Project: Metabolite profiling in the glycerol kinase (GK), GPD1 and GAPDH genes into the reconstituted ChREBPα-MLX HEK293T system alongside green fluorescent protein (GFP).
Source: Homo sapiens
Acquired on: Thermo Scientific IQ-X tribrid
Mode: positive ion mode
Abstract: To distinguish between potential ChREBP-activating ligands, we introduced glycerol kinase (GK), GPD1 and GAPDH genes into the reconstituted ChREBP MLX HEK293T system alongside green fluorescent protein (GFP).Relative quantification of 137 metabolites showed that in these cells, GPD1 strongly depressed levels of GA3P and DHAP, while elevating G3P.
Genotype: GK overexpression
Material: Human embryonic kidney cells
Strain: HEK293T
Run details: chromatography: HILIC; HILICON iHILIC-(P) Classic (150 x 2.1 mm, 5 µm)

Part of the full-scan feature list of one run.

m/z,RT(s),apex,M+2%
131.082,410,1.2e6,-
228.100,412,2.2e7,1
117.066,412,1.8e7,-
189.087,412,1.3e7,1
284.080,412,7.4e6,4
229.119,412,2.3e6,-
171.113,412,1.4e6,-
122.081,412,9.0e5,-
227.103,412,8.8e5,-
233.114,412,8.0e5,-
250.051,412,7.7e5,-
90.055,413,2.0e6,-
204.098,415,1.5e6,-
126.022,416,5.7e7,5
251.037,416,1.3e7,8
501.067,416,3.2e6,16
626.081,416,2.2e6,24
376.052,416,1.3e6,11
108.011,416,1.1e6,-
143.049,416,8.8e5,-
620.125,418,1.3e6,16
745.140,418,1.1e6,21
870.154,418,8.2e5,31
751.096,418,7.3e5,27
74.060,419,1.4e7,-
245.080,419,3.0e6,4
495.110,419,2.5e6,12
120.066,421,1.1e8,1
102.055,421,2.6e7,-
121.069,421,5.4e6,-
103.058,421,1.0e6,-
84.044,421,8.2e5,-
74.060,422,1.5e7,-
212.095,422,5.9e6,-
188.103,424,8.1e6,-
385.130,424,2.5e6,4
252.108,424,1.6e6,-
265.032,425,1.3e6,9
343.235,427,3.0e6,2
318.130,427,2.7e6,2
172.121,428,1.1e6,-
250.051,428,9.8e5,-
291.119,430,8.9e5,-
309.130,431,1.9e7,2
347.086,431,2.7e6,5
272.080,431,1.6e6,5
331.112,431,1.2e6,-
102.128,431,8.9e5,-
86.060,433,1.5e6,-
147.077,433,1.2e6,-
208.014,433,8.1e5,-
132.066,434,3.1e7,1
170.058,434,3.0e7,1
339.109,434,3.0e6,-
72.081,434,1.0e6,-
156.077,437,1.3e8,-
110.071,437,6.9e6,-
325.128,437,2.5e6,-
138.066,437,2.3e6,-
238.092,437,2.1e6,-
118.086,437,2.0e6,-
157.074,437,1.3e6,-
251.124,437,9.7e5,-
111.055,437,9.0e5,-
251.070,437,7.0e5,-
90.055,439,7.9e7,-
288.075,439,2.0e7,4
301.127,439,2.4e6,-
247.140,439,2.2e6,-
132.070,439,2.0e6,-
270.064,439,1.5e6,-
377.123,439,1.3e6,-
575.143,439,1.1e6,-
90.056,441,1.2e6,-
90.058,441,8.1e5,-
132.077,443,4.7e8,1
263.146,443,2.6e7,1
133.080,443,2.3e7,1
133.074,443,5.2e6,-
666.132,443,3.1e6,-
170.033,443,1.0e6,-
525.286,444,1.5e6,-
389.180,446,1.0e7,-
258.110,447,1.6e8,1
110.027,447,1.5e7,5
515.213,447,4.1e6,-
92.017,447,1.3e6,-
296.066,447,8.8e5,-
104.107,449,2.6e6,-
284.107,449,7.2e5,-
90.055,450,1.2e7,-
348.071,450,2.1e6,-
258.123,450,8.2e5,-
83.060,452,3.0e6,-
362.084,452,1.0e6,-
129.066,453,5.8e7,-
179.049,453,3.1e6,-
102.055,453,2.9e6,-
308.091,454,1.6e8,5
615.176,454,4.7e6,9
